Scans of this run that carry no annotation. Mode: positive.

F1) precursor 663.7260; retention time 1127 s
strong (>30%): 608.2965 607.2797 551.2616
medium (5-30%): 648.3334 647.3143 609.2921 607.7423 552.2615 549.2632 496.2534 495.1525
weak (<5%): 646.8220 639.9976 636.7865 634.8787 618.6194 616.1674 605.5825 592.3597 588.5824 571.8247 569.8016 553.3010 552.5771 550.2744 548.2593 273.9594

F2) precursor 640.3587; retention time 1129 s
strong (>30%): 634.4164 621.7061 611.1272 595.2167 592.6555 527.2401 214.0947 196.0670
medium (5-30%): 626.6228 623.6169 622.5958 619.0225 618.2407 616.5190 612.6230 612.2418 609.8364 608.0842 601.6237 601.1493 600.6387 595.9601 594.8014 593.1871 589.7720 583.0242 582.7006 575.2841 552.6818 541.7853 528.8342 509.6917 427.2661 373.0860 321.7344 186.0552

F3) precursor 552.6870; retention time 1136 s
strong (>30%): 361.8904
medium (5-30%): 523.9373 523.6544 523.1088 521.2267 506.7776 506.3133 497.0532 496.2667 495.5464 494.2471 493.3001 492.7436 492.2827 491.9564 491.5259 491.1702 474.3871 474.1054 473.8721 472.3428 455.1477 362.8224 359.8731
weak (<5%): 535.7390 522.1228 513.0797 511.6168 500.9249 494.7474 494.0404 493.8978 490.6992 476.8580 474.8006 472.5517

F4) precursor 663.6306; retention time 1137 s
strong (>30%): 608.2526 607.3036 551.2360
medium (5-30%): 648.3223 647.3301 609.3349 608.4972 553.2687 552.2412 549.2936 495.2271
weak (<5%): 653.6169 643.4286 639.5160 638.6453 617.5416 617.0818 606.4073 604.5897 551.6727 550.7426 550.2355 496.2267 473.4484

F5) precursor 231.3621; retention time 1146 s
strong (>30%): 213.0943 203.1832 175.0788
medium (5-30%): 213.9594 204.1779 202.9592 202.0523 185.1497 171.2086 158.1154 147.0212 135.1410
weak (<5%): 209.9581 157.0478 145.0208

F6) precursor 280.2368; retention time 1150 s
strong (>30%): 180.0510
medium (5-30%): 182.0284 181.0000 153.0111
weak (<5%): 263.0162 262.0680 252.1777 248.1779 238.1699 231.0845 205.1844 204.9678 190.1155 183.1465 153.9833 148.9886 147.9954 142.9907 139.1857 120.1466 109.0527

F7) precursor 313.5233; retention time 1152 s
strong (>30%): 297.2136 296.8372 296.3343 295.1596 257.1653 241.1177 240.9275 240.0218 239.1481 124.1410 109.0934
medium (5-30%): 277.2401 255.2720 211.1461 204.9906 201.0829 166.1775 150.0209 137.0805 125.1158
weak (<5%): 258.2292 151.1421

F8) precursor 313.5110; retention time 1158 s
strong (>30%): 273.2095 257.2482 209.1789 146.0415 137.1468 110.8978 109.0525
medium (5-30%): 297.2108 296.1962 295.2699 258.1766 255.9964 239.1759 237.1776 227.1781 192.2401 190.1465 174.2095 165.0847 151.0208 135.1159 123.1325
weak (<5%): 296.9783 201.2359

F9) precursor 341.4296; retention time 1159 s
strong (>30%): 332.7117 329.9594 322.1468 305.3654 285.3057 266.2090 253.9311 229.0668 206.9633 187.1157 174.1156 166.1154 165.0226 151.0175 109.0846
medium (5-30%): 325.1154 323.8466 314.8967 312.1467 286.2715 271.1454 249.1094 241.8911 233.0219 215.1164 171.1472 135.0209 103.1156

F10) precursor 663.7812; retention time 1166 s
strong (>30%): 608.2585 607.2737 551.3010
medium (5-30%): 552.2275 496.2522 495.1687
weak (<5%): 662.2099 609.3635 609.1739 607.6508 553.2075

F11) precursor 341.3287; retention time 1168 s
strong (>30%): 329.3681 317.1778 299.7713 294.8343 266.9088 265.2098 229.2430 162.1157 135.1466 123.0844
medium (5-30%): 323.1466 318.1526 285.3287 259.1777 255.1451 249.3036 243.0515 233.2081 228.9515 215.0519 193.9263
weak (<5%): 280.0717 243.2838

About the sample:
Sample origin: Fungi
Acquired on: amaZon X
Preparation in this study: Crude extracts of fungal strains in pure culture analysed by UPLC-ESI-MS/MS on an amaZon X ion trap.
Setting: root endosphere isolate
Method: UPLC-ESI-MS/MS, amaZon X
Material: crude extract of pure fungal culture
Study: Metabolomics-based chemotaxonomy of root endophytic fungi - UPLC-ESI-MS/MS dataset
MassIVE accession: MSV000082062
